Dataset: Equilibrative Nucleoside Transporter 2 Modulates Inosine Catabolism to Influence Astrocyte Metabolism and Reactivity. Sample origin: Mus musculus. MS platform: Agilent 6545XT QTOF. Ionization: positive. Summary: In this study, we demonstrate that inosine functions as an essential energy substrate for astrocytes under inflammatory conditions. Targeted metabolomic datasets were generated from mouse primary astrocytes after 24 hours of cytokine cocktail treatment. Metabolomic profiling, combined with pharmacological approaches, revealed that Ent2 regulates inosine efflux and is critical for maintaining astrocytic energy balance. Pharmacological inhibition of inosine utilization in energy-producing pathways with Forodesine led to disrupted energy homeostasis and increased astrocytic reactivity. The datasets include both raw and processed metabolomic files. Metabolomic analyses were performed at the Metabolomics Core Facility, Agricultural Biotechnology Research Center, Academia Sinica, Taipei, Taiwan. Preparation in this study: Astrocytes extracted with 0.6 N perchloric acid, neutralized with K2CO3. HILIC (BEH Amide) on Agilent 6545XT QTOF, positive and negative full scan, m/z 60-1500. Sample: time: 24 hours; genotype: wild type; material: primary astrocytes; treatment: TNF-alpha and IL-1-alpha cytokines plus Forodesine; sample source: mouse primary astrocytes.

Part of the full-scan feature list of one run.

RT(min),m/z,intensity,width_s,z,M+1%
3.75,980.930,5.6e2,2,-,-
3.75,226.988,4.7e2,3,-,-
3.75,711.962,3.5e2,2,-,-
3.76,382.948,1.2e3,3,-,-
3.76,660.905,9.4e2,2,-,-
3.76,390.936,8.9e2,3,-,-
3.76,758.882,7.5e2,2,-,-
3.76,668.891,7.4e2,3,-,-
3.76,840.885,7.4e2,2,-,-
3.76,750.895,6.8e2,2,-,-
3.76,832.898,6.6e2,2,-,-
3.76,766.868,5.4e2,2,-,-
3.76,466.950,3.7e2,3,-,-
3.77,594.876,1.1e3,2,-,-
3.77,496.899,1.1e3,3,-,-
3.77,578.902,1.0e3,3,-,-
3.77,586.889,9.9e2,3,-,-
3.77,398.923,9.2e2,3,-,-
3.77,676.878,8.0e2,2,-,-
3.77,692.853,7.9e2,2,-,-
3.77,512.931,7.2e2,2,-,-
3.77,774.856,6.9e2,2,-,-
3.77,430.928,6.7e2,3,-,-
3.77,326.905,6.2e2,4,-,-
3.77,220.941,5.9e2,4,-,-
3.77,610.850,5.8e2,3,-,-
3.77,528.905,5.5e2,2,-,-
3.77,242.961,4.7e2,3,-,-
3.77,708.826,4.6e2,2,-,-
3.77,414.954,3.9e2,2,-,-
3.78,234.917,9.6e2,5,-,-
3.78,512.874,9.0e2,3,-,-
3.78,414.897,8.6e2,3,-,-
3.78,528.847,7.3e2,3,-,-
3.78,266.922,6.7e2,4,-,-
3.78,504.886,6.7e2,3,-,-
3.78,446.902,6.5e2,3,-,-
3.78,602.863,5.7e2,2,-,-
3.78,132.904,5.6e2,3,-,-
3.78,684.865,5.2e2,2,-,-
